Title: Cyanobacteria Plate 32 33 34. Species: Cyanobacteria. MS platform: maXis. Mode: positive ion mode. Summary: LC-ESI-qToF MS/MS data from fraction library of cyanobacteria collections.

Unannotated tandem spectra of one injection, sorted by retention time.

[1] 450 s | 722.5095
722.5084 999
718.5530 60

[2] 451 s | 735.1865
735.1868 999
733.1879 763
676.1681 40
675.1650 65
673.1628 44
661.1993 40
649.1776 75
648.1769 263
647.1823 106
646.1792 137
631.1744 47
613.1649 44
604.1464 112
603.1447 235
602.1470 116
601.1436 239
597.2312 48
589.1664 40
555.2501 53
554.2482 243
553.2449 561
538.2208 50

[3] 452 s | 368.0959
359.0891 113
358.0915 77
345.0931 92
344.0941 73
329.0804 91
328.0815 84
316.0886 85
315.0918 98
308.0854 77
307.0862 999
306.0872 709
261.1127 62
260.1210 115
253.1005 122
252.1078 882
251.1154 174
247.1158 46
246.1240 83
243.1023 60
238.1098 386
237.1033 63
224.0962 58

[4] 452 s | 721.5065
721.5067 999
719.3516 36
719.2031 61
718.5501 49
717.5570 40
659.1697 31
504.3033 26
179.1135 41

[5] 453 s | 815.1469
815.1496 999
813.1487 531
773.1653 64
691.1652 65
690.1830 92
688.1878 65
665.1788 99
664.1680 59
650.1860 58
649.1781 116
646.1942 62
644.1906 61
618.1760 82
616.1636 77
591.1516 58
586.1559 58
557.1488 54
545.1444 61
537.2476 67
535.2307 55
509.2211 55
493.2505 66

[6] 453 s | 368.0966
359.0910 148
358.0905 143
345.0977 108
335.0865 59
329.0833 111
322.1052 78
316.0975 129
315.0842 97
314.0883 60
307.0871 986
306.0869 999
265.1003 65
253.0998 104
252.1077 730
251.1174 133
247.1178 87
246.1236 155
243.1040 79
238.1096 294
237.0808 61
224.0957 84
138.9561 92

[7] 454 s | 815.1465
815.1465 999
813.1475 462
769.1479 53
743.1118 54
742.1285 80
693.1697 63
690.1879 150
689.2374 53
688.1807 57
670.1015 71
665.1779 90
657.1677 57
649.1801 79
647.1839 120
646.1993 114
644.1956 76
621.1906 80
618.1791 74
608.2571 52
590.1470 59
573.1631 97
545.1537 56

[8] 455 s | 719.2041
719.2067 999
717.5483 95
717.1893 278
716.5556 80
703.1916 299
701.2031 69
671.1735 88
669.1779 181
662.2021 123
661.1769 80
660.1874 106
658.1747 78
657.1681 124
631.1846 91
627.1879 77
613.1732 69
560.2404 89
549.2444 78
535.2354 82
534.2455 75
488.2100 65
374.3036 97

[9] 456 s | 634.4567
634.4592 999
632.4434 67
615.4894 62
264.2708 84

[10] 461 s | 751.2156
751.2184 999
749.2136 808
693.2081 179
692.2056 320
691.2079 116
690.1997 297
687.1909 55
680.1921 55
663.1692 62
645.1676 81
632.1475 58
619.1615 84
618.1854 108
598.2650 105
597.2683 147
583.2599 69
582.2450 104
579.2601 93
554.2449 97
553.2491 76
536.2480 86
535.2201 54

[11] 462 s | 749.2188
749.2176 999
747.2013 76
746.3190 62
693.2053 173
692.2010 256
690.2043 256
688.1874 58
678.1962 63
675.2023 59
661.2016 62
648.1637 64
647.1713 117
645.1761 139
641.2644 85
598.2728 69
597.2654 187
591.1705 55
583.2487 73
580.2698 59
566.2555 88
553.2448 105
313.2720 89

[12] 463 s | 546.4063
546.4055 999
268.1129 49

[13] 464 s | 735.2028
735.2007 999
678.1827 71
677.1802 170
675.1816 112
650.1931 202
649.1896 66
648.1945 133
631.1937 97
613.1751 72
605.1870 108
604.1966 65
603.1976 90
603.1476 66
602.1487 67
577.1662 66
576.1722 64
563.1459 182
561.1528 83
555.2623 84
553.2407 108
512.2412 69
511.2285 93

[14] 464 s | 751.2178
751.2178 965
749.2196 999
719.1903 72
694.2036 81
692.2010 295
690.2058 190
675.2085 59
673.1954 50
647.1732 116
646.1752 50
645.1768 69
641.2565 61
620.1787 83
603.1584 68
598.2730 104
597.2706 70
583.2570 86
582.2485 95
580.2693 51
579.2576 176
554.2470 75
553.2426 108

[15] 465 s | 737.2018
737.1990 999
735.2017 703
677.1837 61
676.1783 106
675.1857 75
651.1968 148
650.1945 230
649.1914 162
648.1917 271
633.1919 78
631.1923 73
605.1909 80
604.2026 80
604.1480 59
578.1711 82
576.1703 85
563.1465 87
561.1501 107
553.2541 77
537.2440 54
519.2451 95
511.2357 71

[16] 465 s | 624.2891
624.2900 568
622.0292 278
621.3639 48
574.2573 50
563.2549 144
562.2530 463
561.2513 999
558.0046 43
546.2786 43
543.2352 56
540.0073 44
534.2582 93
533.2534 100
517.2598 91
515.2497 54
488.2272 46
487.2547 77
475.2012 45
473.1984 51
456.0010 59
413.9738 54
253.2701 51

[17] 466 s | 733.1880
733.1864 999
717.1979 304
691.1889 222
677.1783 251
676.1843 234
675.1815 698
657.1761 213
650.1938 514
649.1857 321
648.1964 686
631.1841 502
613.1724 248
604.1411 237
603.2083 310
602.1497 558
575.1589 292
562.1552 242
561.1535 421
555.2540 228
554.2562 523
553.2411 739
519.2416 275

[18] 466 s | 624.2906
624.2892 432
622.0259 112
573.2494 25
564.2613 44
563.2571 85
562.2542 411
561.2505 999
535.2524 27
534.2593 52
533.2552 106
532.2031 28
518.2661 68
517.2584 121
489.2231 35
487.2457 45
475.9958 23
474.1981 27
473.1989 54
461.2340 25
459.2214 26
459.1728 24
433.2280 23

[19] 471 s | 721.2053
721.2039 999
719.2056 889
704.2032 66
703.1971 118
702.1852 70
701.1920 71
672.1742 64
671.1680 109
670.1630 86
669.1694 80
662.1917 127
661.1900 84
660.1914 64
644.1816 105
643.1742 123
642.1807 84
641.1713 96
628.1687 83
615.1846 81
589.1669 81
561.2622 78
285.2439 64

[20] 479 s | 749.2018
749.1996 999
747.2024 956
691.1907 56
690.1888 145
689.1906 122
688.1882 102
687.1741 62
685.1973 57
674.2047 71
667.2776 108
611.2821 60
610.2681 65
609.2764 218
608.2605 175
581.2415 80
551.2599 96
550.2509 485
549.2491 580
548.2349 96
536.2413 72
476.2182 56
349.2458 59

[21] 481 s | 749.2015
749.2025 928
747.2026 999
691.1871 59
690.1867 139
689.1898 77
688.1871 125
687.1976 52
670.1681 49
667.2824 77
645.1663 55
625.2711 66
617.1705 64
610.2778 123
609.2669 159
608.2524 138
551.2580 53
550.2481 324
549.2473 588
548.2350 64
539.2215 60
535.2358 99
531.2346 59

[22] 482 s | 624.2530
624.2526 999
622.0278 158
579.2620 73
564.2314 105
563.2258 113
551.2659 99
538.2452 75
537.2441 351
536.2413 996
521.2168 117
520.2391 60
519.2369 134
503.2461 88
503.2127 116
502.2336 121
501.2278 150
493.2154 61
492.2101 246
491.2061 981
478.2312 178
477.2286 382
475.2430 64

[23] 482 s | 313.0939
303.1230 55
289.1232 53
280.1181 31
279.2289 35
273.1124 62
267.1260 29
260.1216 53
258.1295 33
252.1172 49
251.1184 999
250.1085 35
244.1084 102
243.1051 45
239.1213 50
238.1075 30
237.1042 160
236.0938 114
230.1123 72
229.1264 27
229.0889 57
223.1041 65
215.0888 40

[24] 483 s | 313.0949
311.2594 63
303.1203 56
289.1231 172
280.1187 88
279.2326 101
273.1143 62
261.2232 47
260.1222 68
252.1188 166
251.1188 999
250.1075 65
244.1089 62
239.1203 46
238.1145 53
237.1036 105
236.0919 87
230.1090 115
229.0802 76
209.1066 63
195.0900 46
169.1561 53
153.1290 57

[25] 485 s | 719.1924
719.1908 999
717.1935 543
662.1830 46
661.1761 173
660.1753 404
659.1833 172
658.1769 300
587.1502 92
581.2341 76
565.2441 138
550.2259 108
549.2454 60
548.2219 62
131.0832 86

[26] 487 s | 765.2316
765.2305 999
763.2339 869
745.2119 48
708.2318 60
707.2213 106
706.2203 274
705.2231 152
704.2216 220
690.2175 48
689.2142 72
687.1970 50
656.2849 56
655.2817 82
647.1714 101
645.1636 88
612.2842 143
611.2906 102
594.2744 76
567.2614 156
551.2220 51
550.2354 50
373.1818 64

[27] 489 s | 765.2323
765.2322 999
763.2345 909
747.2136 37
708.2160 42
707.2191 91
706.2184 240
705.2201 110
704.2217 208
692.2084 48
655.2772 36
648.1750 90
647.1735 61
646.1768 45
632.1900 48
626.2603 44
612.2885 51
611.2849 85
596.2666 70
593.2778 47
568.2568 60
567.2593 112
550.2145 37

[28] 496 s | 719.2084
719.2084 999
663.1958 112
662.1940 248
661.1982 93
660.1954 250
646.1943 28
645.1838 33
643.1890 33
611.2515 39
590.1635 25
589.1662 35
587.1696 27
583.2548 26
575.1506 27
568.2614 62
567.2601 157
553.2452 45
552.2362 62
550.2548 64
549.2505 91
524.2401 53
523.2333 118

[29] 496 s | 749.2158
749.2151 999
747.1989 201
692.1945 101
691.1994 135
689.1960 170
664.2110 72
663.2064 90
662.2079 185
627.1944 105
619.2096 95
618.1757 87
617.1596 94
592.1802 78
590.1888 140
589.1864 102
575.1632 77
569.2801 74
568.2570 111
567.2617 106
549.2432 78
538.2538 73
537.2488 103

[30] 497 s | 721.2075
721.2069 999
719.2092 873
663.1949 109
662.1937 263
661.1963 123
660.1941 214
646.1790 28
645.1872 20
611.2486 31
589.1671 26
588.1726 25
587.1644 22
575.1485 32
573.1485 23
568.2611 57
567.2613 136
553.2435 42
552.2377 59
550.2556 52
549.2505 72
524.2392 42
523.2338 109
